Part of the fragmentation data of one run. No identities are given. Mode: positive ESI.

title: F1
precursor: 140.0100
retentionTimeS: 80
peaks:
- [76.9618, 11]
- [78.9976, 19]
- [79.0207, 18]
- [80.9931, 55]
- [88.9921, 46]
- [96.9695, 12]
- [97.0101, 100]
- [99.0059, 85]
- [107.9421, 11]
- [110.0103, 14]
- [117.0086, 16]
- [118.9916, 7]
- [122.0218, 7]
- [123.9784, 28]
- [124.9620, 57]
- [125.0027, 11]
- [125.9518, 12]
- [125.9715, 14]
- [127.9522, 11]

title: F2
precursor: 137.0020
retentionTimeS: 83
peaks:
- [69.9824, 5]
- [74.0090, 7]
- [77.9876, 47]
- [78.9785, 11]
- [82.9396, 9]
- [86.0049, 44]
- [86.9916, 100]
- [87.9270, 7]
- [87.9903, 11]
- [95.0072, 57]
- [95.0607, 7]
- [95.9978, 51]
- [96.9196, 5]
- [97.0037, 11]
- [99.9985, 6]
- [104.0122, 29]
- [108.0074, 15]
- [113.0174, 11]
- [116.0102, 8]
- [118.0038, 6]
- [118.9886, 12]
- [125.0125, 9]

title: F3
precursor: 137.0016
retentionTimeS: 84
peaks:
- [77.9872, 36]
- [78.0126, 7]
- [78.9876, 3]
- [79.0758, 5]
- [83.0182, 4]
- [86.0039, 21]
- [86.9938, 50]
- [87.9983, 3]
- [95.0089, 100]
- [95.0535, 4]
- [95.9994, 71]
- [96.8616, 3]
- [97.0067, 3]
- [100.9894, 8]
- [101.1313, 3]
- [104.0142, 59]
- [106.0011, 3]
- [108.9931, 3]
- [116.0037, 8]
- [116.9953, 5]
- [125.0135, 3]
- [134.9810, 3]

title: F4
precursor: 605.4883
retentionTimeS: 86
peaks:
- [152.9463, 34]
- [153.9519, 5]
- [155.9348, 17]
- [157.9305, 5]
- [170.9573, 100]
- [172.9555, 11]
- [173.9433, 10]
- [188.9701, 10]
- [190.9946, 5]
- [247.9283, 5]
- [320.9337, 7]
- [321.9289, 13]
- [528.1680, 4]
- [536.4821, 5]
- [544.4979, 6]
- [545.4901, 76]
- [545.9896, 23]
- [546.4921, 17]
- [565.9571, 12]
- [566.9769, 5]
- [575.4902, 14]
- [575.9875, 5]

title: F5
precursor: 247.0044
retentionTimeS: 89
peaks:
- [90.9005, 5]
- [108.9140, 4]
- [109.9782, 11]
- [125.0014, 25]
- [125.9708, 9]
- [140.9969, 21]
- [141.9764, 4]
- [143.0123, 80]
- [143.9817, 47]
- [153.8953, 36]
- [159.0069, 100]
- [168.9181, 42]
- [168.9947, 26]
- [171.9051, 56]
- [171.9784, 5]
- [182.0208, 4]
- [185.0085, 5]
- [186.9277, 70]
- [187.0025, 54]
- [189.9153, 14]
- [190.9210, 5]
- [204.9394, 7]

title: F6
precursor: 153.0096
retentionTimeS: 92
peaks:
- [74.9304, 5]
- [78.9968, 18]
- [92.9442, 7]
- [97.0068, 100]
- [99.0111, 6]
- [101.0123, 11]
- [104.9232, 9]
- [104.9958, 7]
- [106.9759, 14]
- [108.9541, 6]
- [108.9848, 20]
- [109.0141, 6]
- [110.0207, 21]
- [118.0190, 17]
- [118.9088, 5]
- [120.9816, 5]
- [123.0082, 21]
- [127.0012, 10]
- [138.9984, 7]
- [140.9785, 22]
- [141.0161, 25]
- [150.9440, 6]

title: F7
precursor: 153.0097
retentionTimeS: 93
peaks:
- [78.9963, 23]
- [79.0194, 21]
- [86.9187, 11]
- [88.9905, 17]
- [97.0069, 100]
- [100.9977, 14]
- [101.0135, 33]
- [104.9574, 11]
- [104.9950, 36]
- [108.9912, 22]
- [109.0134, 26]
- [109.1351, 13]
- [110.0190, 39]
- [123.0077, 16]
- [125.0038, 11]
- [132.0126, 20]
- [137.9247, 10]
- [138.9460, 14]
- [138.9998, 26]
- [140.9798, 77]
- [141.0174, 63]
- [141.9881, 13]

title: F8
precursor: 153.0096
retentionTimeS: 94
peaks:
- [78.9958, 58]
- [79.0202, 10]
- [88.9894, 9]
- [90.9443, 6]
- [90.9857, 6]
- [97.0071, 100]
- [100.0057, 7]
- [101.0134, 10]
- [104.9958, 14]
- [108.9902, 30]
- [109.0120, 16]
- [110.0192, 16]
- [117.9811, 6]
- [118.0160, 17]
- [120.9904, 5]
- [122.9729, 8]
- [123.0114, 26]
- [123.0743, 5]
- [132.0140, 10]
- [140.9804, 25]
- [141.0150, 20]
- [141.9891, 8]

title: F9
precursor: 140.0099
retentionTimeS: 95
peaks:
- [76.9649, 28]
- [78.9588, 15]
- [78.9985, 65]
- [79.0211, 56]
- [81.0537, 16]
- [87.9305, 16]
- [88.9928, 19]
- [95.9782, 13]
- [97.0085, 100]
- [99.0025, 27]
- [107.9642, 15]
- [111.0000, 10]
- [113.0227, 12]
- [120.9829, 22]
- [123.9728, 14]
- [124.9404, 15]
- [124.9650, 65]
- [125.9736, 19]
- [126.9810, 22]
- [128.9957, 18]
- [132.9640, 15]

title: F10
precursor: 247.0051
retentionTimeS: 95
peaks:
- [90.9021, 23]
- [97.0064, 8]
- [108.9114, 9]
- [109.9770, 4]
- [124.9807, 3]
- [125.0022, 19]
- [125.9700, 4]
- [127.0442, 4]
- [127.9902, 11]
- [135.0645, 4]
- [140.9941, 15]
- [143.0121, 71]
- [143.9843, 44]
- [153.8917, 23]
- [159.0082, 100]
- [166.9941, 4]
- [168.9192, 32]
- [168.9934, 28]
- [171.9046, 51]
- [186.9291, 38]
- [187.0015, 55]
- [191.9091, 4]

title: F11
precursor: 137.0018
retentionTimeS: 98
peaks:
- [74.9762, 2]
- [77.9704, 4]
- [77.9855, 7]
- [81.9937, 4]
- [85.0043, 3]
- [86.0015, 23]
- [86.8824, 4]
- [86.9936, 100]
- [95.0090, 65]
- [95.9984, 58]
- [96.9293, 2]
- [97.0008, 8]
- [104.0144, 34]
- [107.9912, 3]
- [108.0104, 4]
- [110.1357, 5]
- [113.0232, 4]
- [116.0059, 6]
- [120.9674, 2]
- [125.0068, 3]

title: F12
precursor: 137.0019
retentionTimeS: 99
peaks:
- [76.9876, 4]
- [77.9873, 27]
- [78.0147, 4]
- [79.0200, 6]
- [80.9820, 4]
- [85.9892, 4]
- [86.0039, 24]
- [86.9926, 100]
- [87.9980, 7]
- [94.9682, 4]
- [95.0099, 80]
- [95.9984, 81]
- [96.9454, 4]
- [97.0067, 8]
- [98.9909, 4]
- [99.0106, 7]
- [104.0148, 19]
- [105.0032, 8]
- [108.0096, 5]
- [111.0241, 5]
- [116.0063, 16]
- [117.9794, 4]

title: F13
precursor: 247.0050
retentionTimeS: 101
peaks:
- [90.9057, 20]
- [97.0060, 9]
- [108.9139, 9]
- [118.9935, 4]
- [125.0018, 21]
- [126.9237, 6]
- [140.9959, 16]
- [141.0185, 4]
- [143.0129, 45]
- [143.9843, 22]
- [153.8927, 28]
- [159.0073, 100]
- [161.9950, 5]
- [168.9173, 24]
- [168.9927, 23]
- [169.9197, 4]
- [170.9119, 6]
- [171.9064, 40]
- [186.9263, 52]
- [187.0025, 67]
- [189.9146, 8]
- [204.9377, 9]

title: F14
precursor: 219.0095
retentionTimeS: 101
peaks:
- [78.9992, 3]
- [97.0089, 12]
- [99.0030, 14]
- [104.9600, 3]
- [107.0112, 3]
- [107.9613, 3]
- [119.9356, 4]
- [125.9759, 4]
- [140.9972, 13]
- [142.9817, 4]
- [143.9820, 58]
- [145.9614, 5]
- [145.9848, 4]
- [148.9378, 4]
- [152.9688, 7]
- [158.9534, 14]
- [159.0070, 100]
- [160.9490, 4]
- [168.9159, 6]
- [176.9809, 3]
- [200.9964, 5]
- [219.0107, 14]

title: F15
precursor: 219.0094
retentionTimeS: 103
peaks:
- [78.9954, 7]
- [97.0068, 10]
- [99.0033, 18]
- [110.0321, 3]
- [113.0085, 3]
- [123.0155, 4]
- [123.0326, 4]
- [125.9691, 4]
- [134.9538, 7]
- [135.9714, 5]
- [137.0156, 3]
- [141.0009, 11]
- [141.9499, 4]
- [143.9842, 61]
- [145.9792, 15]
- [158.9547, 9]
- [159.0074, 100]
- [161.0097, 6]
- [168.9491, 5]
- [172.9759, 4]
- [201.0027, 6]
- [219.0112, 7]

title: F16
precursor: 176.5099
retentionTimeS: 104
peaks:
- [76.9976, 6]
- [77.9890, 4]
- [86.0030, 35]
- [86.9934, 14]
- [87.9967, 2]
- [95.0091, 100]
- [96.0013, 14]
- [97.0031, 2]
- [104.0143, 51]
- [105.0136, 6]
- [107.0007, 6]
- [109.9885, 2]
- [116.0056, 36]
- [117.0033, 3]
- [118.0008, 3]
- [125.0115, 17]
- [137.0022, 2]
- [146.0074, 20]

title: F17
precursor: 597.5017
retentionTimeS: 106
peaks:
- [136.9805, 8]
- [154.9863, 16]
- [168.9830, 5]
- [188.9701, 7]
- [247.9331, 8]
- [321.9362, 6]
- [424.4792, 8]
- [433.9418, 5]
- [475.9692, 5]
- [489.4778, 8]
- [498.4901, 7]
- [507.9961, 6]
- [519.4940, 10]
- [520.0247, 5]
- [525.9202, 6]
- [528.5001, 100]
- [528.5901, 5]
- [528.9991, 16]
- [529.5078, 5]
- [529.6885, 13]
- [537.5167, 14]
- [546.0018, 6]

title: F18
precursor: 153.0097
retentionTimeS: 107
peaks:
- [72.9350, 6]
- [74.9310, 7]
- [77.0160, 10]
- [78.9965, 70]
- [88.9917, 18]
- [97.0064, 100]
- [101.0140, 49]
- [104.9949, 37]
- [105.9685, 6]
- [108.9564, 7]
- [108.9896, 24]
- [109.0100, 28]
- [109.0949, 9]
- [110.0179, 18]
- [110.9436, 5]
- [118.0166, 19]
- [122.9687, 22]
- [123.0060, 45]
- [132.0143, 12]
- [140.9818, 18]
- [141.0162, 40]
- [141.9876, 8]

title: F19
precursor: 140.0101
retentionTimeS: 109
peaks:
- [78.9969, 72]
- [80.9901, 35]
- [88.9917, 16]
- [95.9577, 16]
- [96.9733, 22]
- [97.0051, 100]
- [98.9649, 16]
- [99.0017, 80]
- [104.9629, 12]
- [106.9376, 11]
- [108.9677, 11]
- [108.9941, 18]
- [110.0117, 12]
- [111.0056, 11]
- [119.9875, 16]
- [122.9511, 26]
- [122.9680, 11]
- [122.9859, 11]
- [124.9648, 47]
- [127.0028, 12]
- [127.9540, 26]
- [131.9951, 14]

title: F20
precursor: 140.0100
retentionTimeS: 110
peaks:
- [74.9827, 6]
- [78.0108, 11]
- [78.9954, 19]
- [80.9922, 20]
- [88.9933, 19]
- [92.9762, 11]
- [92.9935, 16]
- [96.9885, 20]
- [97.0079, 57]
- [99.0049, 100]
- [104.9579, 9]
- [110.0103, 14]
- [110.9880, 10]
- [117.0107, 7]
- [118.9948, 5]
- [119.9945, 10]
- [120.9921, 7]
- [122.0021, 6]
- [122.9876, 7]
- [124.9657, 73]
- [125.0019, 10]

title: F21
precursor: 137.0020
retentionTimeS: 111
peaks:
- [74.0117, 3]
- [74.9729, 3]
- [77.9861, 30]
- [80.0384, 4]
- [85.8966, 3]
- [86.0038, 30]
- [86.9717, 3]
- [86.9918, 79]
- [87.9928, 4]
- [89.0136, 4]
- [93.0223, 5]
- [95.0096, 100]
- [95.1293, 3]
- [95.9981, 82]
- [97.0006, 14]
- [104.0129, 57]
- [108.0065, 3]
- [109.9894, 3]
- [114.9988, 3]
- [120.9274, 5]
- [120.9633, 5]
- [125.0095, 8]

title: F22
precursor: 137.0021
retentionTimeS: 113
peaks:
- [77.0000, 8]
- [77.9873, 29]
- [78.9959, 9]
- [80.0146, 3]
- [86.0037, 43]
- [86.9930, 69]
- [87.0216, 3]
- [87.9296, 4]
- [87.9956, 3]
- [89.0225, 4]
- [90.9478, 7]
- [95.0089, 92]
- [95.9990, 100]
- [97.0031, 11]
- [99.0059, 8]
- [103.9914, 3]
- [104.0145, 65]
- [105.0181, 7]
- [107.9880, 3]
- [116.0046, 6]
- [121.9656, 2]
- [125.0078, 8]

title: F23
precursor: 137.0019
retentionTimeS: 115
peaks:
- [71.0065, 2]
- [77.9882, 29]
- [78.9971, 3]
- [79.9965, 3]
- [81.9830, 3]
- [86.0033, 23]
- [86.0329, 3]
- [86.9933, 66]
- [87.9999, 6]
- [95.0089, 100]
- [95.9979, 71]
- [97.0016, 7]
- [98.9924, 3]
- [99.0036, 3]
- [102.9460, 3]
- [104.0146, 40]
- [105.0051, 3]
- [109.0074, 2]
- [109.9898, 3]
- [111.0023, 4]
- [116.0098, 4]
- [125.0115, 6]

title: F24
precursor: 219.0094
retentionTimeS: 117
peaks:
- [80.9913, 4]
- [97.0092, 7]
- [122.9845, 17]
- [124.9463, 4]
- [125.9722, 10]
- [136.9556, 3]
- [140.9974, 28]
- [141.9918, 4]
- [143.9272, 10]
- [143.9839, 23]
- [145.9811, 7]
- [149.0267, 4]
- [150.9410, 4]
- [157.0086, 9]
- [158.9521, 18]
- [159.0072, 100]
- [165.0358, 3]
- [174.9836, 4]
- [177.9957, 4]
- [179.9491, 6]
- [200.9951, 6]
- [219.0058, 24]

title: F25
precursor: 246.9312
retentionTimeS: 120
peaks:
- [90.9035, 17]
- [108.9121, 4]
- [109.9753, 8]
- [120.9427, 3]
- [125.0006, 30]
- [125.9749, 9]
- [126.9245, 8]
- [127.9868, 4]
- [140.9955, 40]
- [143.0112, 49]
- [143.9829, 23]
- [153.8945, 49]
- [159.0079, 100]
- [168.9169, 50]
- [168.9935, 22]
- [171.9049, 43]
- [171.9799, 5]
- [172.9087, 4]
- [186.9297, 60]
- [187.0014, 64]
- [189.9176, 19]
- [204.9385, 8]

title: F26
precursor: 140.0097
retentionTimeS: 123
peaks:
- [78.9931, 20]
- [79.0227, 19]
- [80.9931, 11]
- [86.9554, 10]
- [88.9899, 46]
- [97.0078, 100]
- [98.9824, 22]
- [99.0016, 52]
- [101.9990, 11]
- [108.9868, 9]
- [117.0159, 24]
- [124.9631, 47]
- [124.9980, 14]
- [125.0688, 15]
- [125.9521, 8]
- [125.9694, 13]

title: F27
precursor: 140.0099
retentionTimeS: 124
peaks:
- [78.9970, 92]
- [79.0673, 5]
- [88.9965, 35]
- [89.9960, 16]
- [93.9923, 17]
- [96.9694, 12]
- [97.0079, 100]
- [99.0024, 59]
- [101.9934, 38]
- [105.9600, 8]
- [106.9663, 40]
- [108.0125, 17]
- [109.9756, 42]
- [110.0110, 15]
- [121.9947, 13]
- [123.9743, 16]
- [123.9935, 9]
- [124.9639, 42]
- [125.0018, 39]
- [125.9718, 13]
- [126.0036, 15]
- [137.9479, 14]

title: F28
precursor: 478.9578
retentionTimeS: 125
peaks:
- [137.0596, 3]
- [148.9722, 15]
- [166.9830, 15]
- [230.9471, 5]
- [264.9839, 4]
- [276.9687, 3]
- [277.9484, 7]
- [278.9596, 8]
- [282.9374, 4]
- [295.9645, 10]
- [296.9713, 4]
- [330.9564, 9]
- [348.9671, 4]
- [358.9511, 3]
- [372.9428, 2]
- [375.9383, 5]
- [376.9632, 9]
- [390.9594, 14]
- [400.9481, 17]
- [403.9354, 3]
- [418.9556, 100]
- [419.9582, 13]

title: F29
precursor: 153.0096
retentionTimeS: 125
peaks:
- [76.9609, 7]
- [78.9946, 24]
- [88.9923, 15]
- [89.0788, 4]
- [90.9825, 7]
- [94.9770, 4]
- [97.0072, 100]
- [101.0147, 17]
- [104.9608, 9]
- [104.9934, 11]
- [105.9717, 4]
- [106.9770, 9]
- [108.9904, 13]
- [110.0196, 13]
- [118.0174, 14]
- [122.9663, 4]
- [123.0092, 15]
- [124.9825, 4]
- [125.0403, 4]
- [139.0011, 11]
- [140.9792, 14]
- [141.0161, 26]

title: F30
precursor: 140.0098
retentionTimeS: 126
peaks:
- [74.9729, 11]
- [78.9685, 12]
- [78.9965, 34]
- [90.9870, 26]
- [97.0087, 100]
- [99.0057, 78]
- [106.9529, 8]
- [108.8955, 14]
- [109.0000, 8]
- [113.9303, 16]
- [115.0185, 8]
- [117.0012, 16]
- [117.0165, 20]
- [118.0171, 10]
- [119.0118, 15]
- [119.9923, 13]
- [122.9513, 11]
- [123.0004, 8]
- [124.9651, 67]
- [125.9693, 28]
- [127.9482, 11]

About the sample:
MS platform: Maxis II HD Bruker q-TOF
Study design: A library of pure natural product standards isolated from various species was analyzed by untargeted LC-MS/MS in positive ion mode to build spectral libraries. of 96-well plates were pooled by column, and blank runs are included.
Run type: standard
Data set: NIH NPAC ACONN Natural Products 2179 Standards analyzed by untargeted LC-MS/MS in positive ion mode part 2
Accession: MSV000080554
